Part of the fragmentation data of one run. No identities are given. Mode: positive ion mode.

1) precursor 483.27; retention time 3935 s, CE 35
• [465.20, 100%]
• [405.31, 38%]
• [375.33, 34%]
• [425.44, 33%]
• [267.21, 27%]
• [323.18, 27%]
• [383.05, 27%]
• [363.27, 26%]
• [465.96, 25%]
• [307.23, 24%]
• [291.16, 23%]
• [460.33, 22%]
• [433.02, 21%]
• [483.31, 20%]

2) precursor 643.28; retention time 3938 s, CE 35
• [611.19, 100%]

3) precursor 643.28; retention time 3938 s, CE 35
• [612.22, 100%]
• [611.37, 28%]

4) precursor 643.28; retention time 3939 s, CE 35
• [613.14, 100%]

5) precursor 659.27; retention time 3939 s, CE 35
• [627.14, 100%]
• [583.27, 13%]
• [641.22, 5%]

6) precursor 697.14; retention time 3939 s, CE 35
• [345.06, 100%]
• [353.02, 16%]
• [330.07, 13%]
• [260.06, 8%]
• [665.18, 7%]

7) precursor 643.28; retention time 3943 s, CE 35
• [613.15, 100%]

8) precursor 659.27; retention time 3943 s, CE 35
• [627.15, 100%]
• [583.28, 13%]
• [641.21, 5%]

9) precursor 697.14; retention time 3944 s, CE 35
• [345.07, 100%]
• [352.99, 16%]
• [330.05, 12%]
• [260.01, 8%]
• [665.09, 7%]

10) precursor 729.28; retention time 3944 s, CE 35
• [697.15, 100%]
• [653.15, 5%]

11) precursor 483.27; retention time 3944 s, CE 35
• [465.19, 100%]
• [468.31, 26%]
• [455.29, 22%]
• [250.98, 22%]
• [378.16, 15%]
• [425.87, 14%]
• [173.02, 12%]
• [199.15, 11%]
• [469.20, 10%]
• [456.27, 10%]
• [269.03, 9%]
• [467.17, 8%]
• [422.21, 8%]
• [466.04, 8%]

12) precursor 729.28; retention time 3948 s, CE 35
• [697.15, 100%]
• [653.35, 5%]

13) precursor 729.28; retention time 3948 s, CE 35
• [697.22, 100%]
• [698.21, 29%]
• [653.20, 4%]

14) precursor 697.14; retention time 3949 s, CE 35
• [345.06, 100%]
• [353.07, 18%]
• [330.07, 12%]
• [259.98, 9%]
• [665.21, 5%]

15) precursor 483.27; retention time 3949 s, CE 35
• [455.22, 100%]
• [483.29, 85%]
• [239.29, 61%]
• [465.21, 59%]
• [468.37, 56%]
• [439.17, 55%]
• [222.84, 47%]
• [332.99, 41%]
• [449.95, 37%]
• [313.98, 36%]
• [456.14, 32%]
• [378.13, 31%]
• [474.29, 28%]
• [258.24, 28%]

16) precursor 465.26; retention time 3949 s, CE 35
• [447.34, 100%]
• [311.28, 87%]
• [465.09, 37%]
• [391.73, 20%]
• [456.08, 17%]
• [433.21, 17%]
• [252.24, 15%]
• [325.41, 15%]
• [350.69, 13%]
• [450.19, 11%]
• [448.43, 11%]
• [420.41, 10%]
• [153.13, 10%]
• [437.36, 9%]

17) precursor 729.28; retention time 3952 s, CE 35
• [697.14, 100%]
• [653.20, 4%]

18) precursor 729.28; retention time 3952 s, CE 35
• [697.21, 100%]
• [698.19, 29%]

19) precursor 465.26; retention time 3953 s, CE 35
• [447.27, 100%]
• [311.18, 14%]
• [421.16, 7%]
• [392.32, 6%]
• [407.12, 6%]
• [448.43, 6%]
• [402.24, 4%]
• [341.04, 4%]

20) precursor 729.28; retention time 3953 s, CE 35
• [698.18, 100%]
• [699.19, 25%]
• [654.18, 4%]

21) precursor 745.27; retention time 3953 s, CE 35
• [713.12, 100%]
• [669.29, 28%]
• [727.31, 9%]
• [685.25, 8%]
• [712.49, 7%]
• [303.10, 5%]

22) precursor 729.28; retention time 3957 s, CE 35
• [697.17, 100%]
• [698.18, 30%]
• [653.30, 4%]

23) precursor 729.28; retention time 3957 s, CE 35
• [698.20, 100%]
• [699.19, 25%]

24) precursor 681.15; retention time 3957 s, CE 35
• [359.11, 100%]
• [323.09, 7%]
• [344.10, 7%]

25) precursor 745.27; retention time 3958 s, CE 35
• [713.14, 100%]
• [669.24, 24%]
• [727.14, 12%]
• [685.22, 7%]

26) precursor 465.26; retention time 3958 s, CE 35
• [447.26, 100%]
• [421.21, 24%]
• [311.12, 20%]
• [437.21, 20%]
• [451.35, 14%]
• [392.17, 12%]
• [465.15, 11%]
• [407.39, 11%]
• [424.14, 8%]
• [429.42, 8%]
• [446.05, 7%]
• [401.18, 7%]
• [343.04, 7%]
• [404.72, 6%]

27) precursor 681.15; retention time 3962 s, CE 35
• [359.08, 100%]
• [323.05, 7%]
• [344.13, 6%]

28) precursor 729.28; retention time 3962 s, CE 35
• [698.17, 100%]
• [699.19, 31%]

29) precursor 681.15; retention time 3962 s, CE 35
• [359.12, 100%]
• [360.10, 51%]
• [323.06, 7%]
• [344.04, 6%]

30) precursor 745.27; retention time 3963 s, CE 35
• [713.12, 100%]
• [669.25, 22%]
• [727.21, 10%]
• [685.23, 8%]
• [303.09, 5%]

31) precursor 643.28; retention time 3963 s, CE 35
• [611.17, 100%]
• [625.18, 20%]
• [480.16, 5%]

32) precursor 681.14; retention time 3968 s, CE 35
• [359.08, 100%]
• [323.03, 7%]
• [344.02, 6%]

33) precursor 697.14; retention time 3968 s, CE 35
• [345.07, 100%]
• [346.05, 14%]
• [330.02, 13%]
• [353.03, 8%]
• [260.07, 6%]

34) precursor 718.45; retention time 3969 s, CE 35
• [700.16, 100%]
• [686.09, 70%]
• [638.14, 50%]
• [316.15, 40%]
• [367.17, 39%]
• [700.87, 33%]
• [682.30, 32%]
• [345.17, 27%]
• [376.68, 25%]
• [690.43, 24%]
• [699.30, 24%]
• [687.34, 23%]
• [348.28, 23%]
• [518.97, 20%]

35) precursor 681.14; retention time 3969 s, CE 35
• [359.12, 100%]
• [360.11, 43%]
• [322.99, 8%]
• [344.05, 6%]

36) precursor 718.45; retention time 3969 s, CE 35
• [700.95, 100%]
• [366.97, 90%]
• [267.13, 34%]
• [332.32, 32%]
• [524.29, 27%]
• [375.11, 22%]
• [631.29, 22%]
• [427.44, 22%]
• [552.17, 21%]
• [699.37, 21%]
• [345.15, 20%]
• [644.48, 20%]
• [313.08, 19%]
• [490.73, 19%]

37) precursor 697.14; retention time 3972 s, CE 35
• [345.03, 100%]
• [330.01, 14%]
• [353.09, 8%]
• [260.11, 6%]

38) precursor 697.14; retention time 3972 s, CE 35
• [345.13, 100%]
• [346.07, 14%]
• [330.10, 12%]
• [353.01, 9%]
• [260.05, 7%]

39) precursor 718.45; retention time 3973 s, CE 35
• [700.02, 100%]
• [367.23, 77%]
• [583.36, 39%]
• [672.43, 36%]
• [686.04, 29%]
• [702.21, 21%]
• [658.60, 20%]
• [640.34, 15%]
• [686.88, 15%]
• [316.04, 13%]
• [383.50, 12%]
• [585.47, 12%]
• [614.23, 11%]
• [533.88, 11%]

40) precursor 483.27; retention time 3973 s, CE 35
• [465.32, 100%]
• [319.42, 34%]
• [483.10, 31%]
• [442.00, 31%]
• [425.22, 23%]
• [407.47, 21%]
• [209.37, 20%]
• [391.22, 20%]
• [329.53, 19%]
• [346.27, 18%]
• [451.18, 17%]
• [447.33, 16%]
• [295.38, 16%]
• [245.29, 15%]

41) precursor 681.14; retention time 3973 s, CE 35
• [359.10, 100%]
• [360.08, 62%]
• [323.00, 8%]
• [344.08, 6%]

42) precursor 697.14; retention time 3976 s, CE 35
• [345.08, 100%]
• [330.06, 14%]
• [353.10, 10%]
• [260.03, 7%]

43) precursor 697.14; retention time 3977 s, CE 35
• [345.10, 100%]
• [330.03, 13%]
• [346.07, 13%]
• [352.98, 9%]
• [260.05, 8%]

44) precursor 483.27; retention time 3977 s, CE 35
• [465.10, 100%]
• [466.04, 93%]
• [477.00, 45%]
• [409.96, 36%]
• [211.17, 34%]
• [474.91, 34%]
• [285.52, 33%]
• [274.28, 32%]
• [425.25, 31%]
• [439.31, 27%]
• [269.28, 24%]
• [370.43, 24%]
• [257.20, 23%]
• [315.40, 23%]

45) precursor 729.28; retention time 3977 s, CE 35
• [697.11, 100%]
• [653.14, 4%]

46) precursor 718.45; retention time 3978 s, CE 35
• [699.73, 100%]
• [367.05, 88%]
• [686.22, 75%]
• [657.25, 60%]
• [643.42, 54%]
• [680.12, 51%]
• [702.48, 46%]
• [656.49, 45%]
• [620.44, 39%]
• [607.05, 35%]
• [682.31, 32%]
• [668.44, 32%]
• [316.59, 32%]
• [440.24, 26%]

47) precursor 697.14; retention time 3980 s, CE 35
• [345.07, 100%]
• [330.01, 16%]
• [352.99, 11%]
• [260.00, 9%]

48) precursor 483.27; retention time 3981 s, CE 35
• [465.20, 100%]
• [439.24, 50%]
• [451.31, 34%]
• [272.92, 31%]
• [427.30, 30%]
• [466.02, 30%]
• [391.14, 26%]
• [377.04, 25%]
• [409.78, 21%]
• [362.75, 19%]
• [321.29, 19%]
• [162.99, 18%]
• [209.16, 18%]
• [287.23, 18%]

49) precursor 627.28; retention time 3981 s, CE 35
• [595.20, 100%]
• [504.15, 48%]
• [418.37, 5%]
• [506.22, 5%]
• [460.34, 5%]
• [551.31, 5%]

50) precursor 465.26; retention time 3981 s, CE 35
• [447.33, 100%]
• [311.28, 56%]
• [405.21, 13%]
• [318.23, 8%]
• [270.75, 7%]
• [252.08, 7%]
• [363.05, 6%]
• [351.11, 6%]
• [267.16, 6%]
• [303.66, 6%]
• [349.10, 5%]
• [465.23, 5%]
• [155.21, 5%]
• [407.08, 5%]

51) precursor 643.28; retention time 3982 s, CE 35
• [611.16, 100%]
• [599.18, 31%]
• [625.23, 21%]
• [480.19, 11%]
• [522.28, 10%]
• [520.21, 7%]
• [303.20, 5%]
• [448.16, 5%]

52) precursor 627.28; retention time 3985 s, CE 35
• [595.20, 100%]
• [504.20, 53%]
• [506.22, 6%]
• [460.24, 6%]
• [577.21, 4%]

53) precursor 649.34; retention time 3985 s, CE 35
• [617.30, 100%]
• [631.18, 72%]
• [613.10, 51%]
• [587.42, 44%]
• [605.26, 40%]
• [492.17, 39%]
• [535.19, 36%]
• [631.81, 34%]
• [624.35, 33%]
• [618.24, 28%]
• [630.36, 25%]
• [345.23, 24%]
• [573.40, 24%]
• [639.76, 24%]

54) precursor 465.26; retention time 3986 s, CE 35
• [447.22, 100%]
• [311.25, 30%]
• [402.18, 19%]
• [344.28, 13%]
• [429.37, 11%]
• [303.22, 11%]
• [456.14, 10%]
• [421.43, 8%]
• [208.86, 7%]
• [316.22, 5%]
• [394.92, 5%]
• [278.09, 5%]
• [132.99, 4%]
• [432.94, 4%]

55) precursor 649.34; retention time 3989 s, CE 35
• [631.05, 100%]
• [617.38, 32%]
• [616.13, 19%]
• [498.20, 18%]
• [632.97, 15%]
• [345.03, 14%]
• [324.93, 14%]
• [569.17, 14%]
• [573.11, 13%]
• [552.45, 12%]
• [618.24, 11%]
• [555.91, 10%]
• [639.85, 10%]
• [631.98, 9%]

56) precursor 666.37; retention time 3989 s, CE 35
• [345.12, 100%]
• [330.13, 9%]
• [323.00, 8%]
• [649.55, 7%]
• [305.12, 5%]

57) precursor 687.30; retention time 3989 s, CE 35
• [455.16, 100%]
• [655.27, 66%]
• [669.23, 57%]
• [345.16, 34%]
• [641.04, 33%]
• [511.51, 33%]
• [668.22, 31%]
• [359.43, 30%]
• [613.50, 21%]
• [611.12, 20%]
• [670.16, 19%]
• [589.60, 19%]
• [362.62, 18%]
• [654.56, 18%]

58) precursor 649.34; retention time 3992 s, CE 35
• [631.36, 100%]
• [617.12, 76%]
• [616.17, 57%]
• [492.32, 36%]
• [630.60, 32%]
• [585.92, 27%]
• [221.40, 18%]
• [613.45, 18%]
• [325.38, 18%]
• [623.24, 17%]
• [336.63, 17%]
• [487.39, 16%]
• [635.12, 16%]
• [617.84, 16%]

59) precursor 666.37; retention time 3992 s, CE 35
• [345.03, 100%]
• [323.05, 13%]
• [635.41, 5%]
• [329.99, 5%]
• [229.97, 5%]

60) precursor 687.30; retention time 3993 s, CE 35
• [525.28, 100%]
• [671.01, 84%]
• [455.09, 73%]
• [669.43, 63%]
• [668.26, 57%]
• [655.16, 51%]
• [359.06, 44%]
• [661.74, 43%]
• [352.96, 40%]
• [541.32, 29%]
• [615.27, 28%]
• [478.47, 27%]
• [338.22, 26%]
• [656.83, 24%]

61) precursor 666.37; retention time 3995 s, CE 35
• [345.07, 100%]
• [323.10, 12%]
• [649.30, 7%]
• [330.09, 7%]
• [268.98, 5%]

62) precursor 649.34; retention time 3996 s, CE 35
• [329.18, 100%]
• [640.92, 69%]
• [633.41, 49%]
• [594.21, 38%]
• [634.34, 37%]
• [327.35, 36%]
• [313.74, 35%]
• [448.92, 34%]
• [470.58, 33%]
• [533.32, 33%]
• [621.25, 30%]
• [214.86, 27%]
• [632.53, 27%]
• [269.03, 25%]

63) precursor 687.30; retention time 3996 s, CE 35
• [455.18, 100%]
• [668.60, 60%]
• [655.10, 56%]
• [525.37, 27%]
• [642.29, 24%]
• [669.51, 24%]
• [637.32, 18%]
• [670.70, 16%]
• [293.09, 15%]
• [667.26, 14%]
• [443.62, 12%]
• [641.33, 12%]
• [524.34, 12%]
• [515.25, 12%]

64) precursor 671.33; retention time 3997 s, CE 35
• [509.29, 100%]
• [510.32, 19%]
• [347.05, 17%]
• [421.12, 4%]

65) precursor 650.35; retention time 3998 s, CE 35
• [329.09, 100%]
• [632.26, 41%]
• [589.26, 33%]
• [488.10, 24%]
• [478.12, 22%]
• [503.18, 22%]
• [296.10, 21%]
• [314.17, 18%]
• [614.50, 17%]
• [552.57, 17%]
• [633.70, 13%]
• [534.24, 13%]
• [576.60, 9%]
• [545.56, 9%]

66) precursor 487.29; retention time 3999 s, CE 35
• [469.34, 100%]
• [343.05, 48%]
• [391.04, 38%]
• [325.41, 33%]
• [451.26, 20%]
• [445.80, 13%]
• [478.41, 12%]
• [313.04, 12%]
• [470.33, 11%]
• [459.30, 11%]
• [432.70, 11%]
• [341.02, 11%]
• [431.17, 11%]
• [409.26, 10%]

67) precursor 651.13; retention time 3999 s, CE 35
• [329.09, 100%]
• [314.08, 10%]

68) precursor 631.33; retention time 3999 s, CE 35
• [451.30, 100%]
• [307.28, 74%]
• [415.32, 71%]
• [433.21, 59%]
• [349.20, 31%]
• [391.31, 27%]
• [469.17, 27%]
• [341.29, 26%]
• [323.21, 25%]
• [613.08, 22%]
• [215.19, 20%]
• [233.15, 19%]
• [359.20, 17%]
• [599.20, 16%]

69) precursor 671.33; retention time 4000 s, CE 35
• [509.30, 100%]
• [510.29, 17%]
• [347.09, 14%]

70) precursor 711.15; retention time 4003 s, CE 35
• [359.08, 100%]
• [344.10, 10%]
• [353.10, 9%]

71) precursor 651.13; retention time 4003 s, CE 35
• [329.08, 100%]
• [314.04, 11%]

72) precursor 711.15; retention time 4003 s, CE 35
• [359.09, 100%]
• [353.04, 10%]
• [344.10, 8%]
• [260.04, 4%]
• [360.19, 4%]

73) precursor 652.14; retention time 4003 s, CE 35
• [329.07, 100%]
• [330.08, 81%]
• [314.06, 10%]
• [315.05, 8%]

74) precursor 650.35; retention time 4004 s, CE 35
• [329.17, 100%]
• [314.11, 14%]
• [632.27, 6%]
• [323.08, 5%]

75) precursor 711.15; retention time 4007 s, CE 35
• [359.06, 100%]
• [344.06, 9%]
• [353.01, 9%]

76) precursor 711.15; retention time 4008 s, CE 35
• [359.08, 100%]
• [353.02, 10%]
• [344.13, 9%]
• [360.19, 6%]
• [260.05, 4%]

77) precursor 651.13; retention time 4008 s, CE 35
• [329.06, 100%]
• [314.07, 9%]

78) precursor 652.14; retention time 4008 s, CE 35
• [329.05, 100%]
• [330.04, 77%]
• [314.06, 11%]
• [315.14, 8%]

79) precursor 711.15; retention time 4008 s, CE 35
• [360.09, 100%]
• [359.09, 87%]
• [361.05, 17%]
• [353.06, 10%]
• [344.08, 9%]
• [354.10, 8%]
• [345.10, 8%]
• [260.05, 4%]

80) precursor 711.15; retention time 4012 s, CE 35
• [359.08, 100%]
• [344.08, 10%]
• [353.04, 8%]

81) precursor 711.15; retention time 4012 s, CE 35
• [359.09, 100%]
• [353.04, 10%]
• [344.09, 8%]
• [260.07, 4%]

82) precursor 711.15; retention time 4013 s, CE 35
• [360.15, 100%]
• [359.13, 93%]
• [361.09, 43%]
• [344.02, 11%]
• [354.07, 10%]
• [345.10, 9%]
• [352.99, 9%]
• [260.01, 5%]
• [346.14, 4%]

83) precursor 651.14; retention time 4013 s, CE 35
• [329.06, 100%]
• [330.07, 92%]
• [314.03, 10%]
• [315.06, 8%]

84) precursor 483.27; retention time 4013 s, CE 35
• [455.41, 100%]
• [465.23, 80%]
• [373.39, 69%]
• [265.08, 62%]
• [454.05, 56%]
• [437.24, 48%]
• [425.61, 41%]
• [474.19, 39%]
• [279.29, 37%]
• [424.14, 36%]
• [255.20, 33%]
• [397.22, 33%]
• [311.12, 33%]
• [449.42, 32%]

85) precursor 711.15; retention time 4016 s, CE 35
• [360.12, 100%]
• [359.11, 92%]
• [361.11, 53%]
• [354.06, 10%]
• [344.04, 10%]
• [345.11, 10%]
• [353.00, 8%]
• [355.13, 6%]
• [346.13, 6%]
• [259.98, 5%]

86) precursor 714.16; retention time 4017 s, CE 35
• [360.10, 100%]
• [361.05, 97%]
• [359.14, 81%]
• [362.15, 28%]
• [345.09, 11%]
• [346.17, 11%]
• [355.06, 11%]
• [354.07, 9%]
• [353.05, 9%]
• [344.06, 8%]
• [260.10, 5%]

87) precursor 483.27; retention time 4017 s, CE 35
• [418.26, 100%]
• [465.25, 80%]
• [339.85, 79%]
• [468.11, 60%]
• [483.19, 56%]
• [423.18, 53%]
• [304.32, 43%]
• [446.79, 39%]
• [437.34, 33%]
• [442.78, 33%]
• [293.05, 32%]
• [456.01, 29%]
• [337.35, 27%]
• [422.55, 20%]

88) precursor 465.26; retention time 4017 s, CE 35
• [447.25, 100%]
• [311.32, 54%]
• [356.38, 14%]
• [289.30, 14%]
• [380.08, 13%]
• [419.89, 12%]
• [293.18, 12%]
• [411.87, 12%]
• [319.30, 11%]
• [237.08, 10%]
• [314.01, 9%]
• [373.19, 9%]
• [369.09, 8%]
• [324.86, 8%]

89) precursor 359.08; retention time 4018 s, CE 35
• [344.07, 100%]
• [345.06, 10%]

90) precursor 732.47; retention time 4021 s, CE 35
• [381.11, 100%]
• [700.23, 72%]
• [714.28, 45%]
• [699.28, 31%]
• [375.17, 21%]
• [446.15, 21%]
• [645.27, 16%]
• [609.17, 15%]
• [365.86, 13%]
• [654.41, 12%]
• [713.57, 12%]
• [579.41, 11%]
• [717.67, 10%]
• [638.40, 9%]

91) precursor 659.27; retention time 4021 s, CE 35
• [627.14, 100%]
• [641.19, 81%]
• [609.19, 24%]
• [583.25, 6%]

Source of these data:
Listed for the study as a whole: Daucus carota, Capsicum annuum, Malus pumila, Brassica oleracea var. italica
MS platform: LTQ-FT (Thermo Fisher Scientific)
Run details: organism: Spinacia oleracea; isolate: KDRI2022_SE62_KP013; tissue: shoot
Study: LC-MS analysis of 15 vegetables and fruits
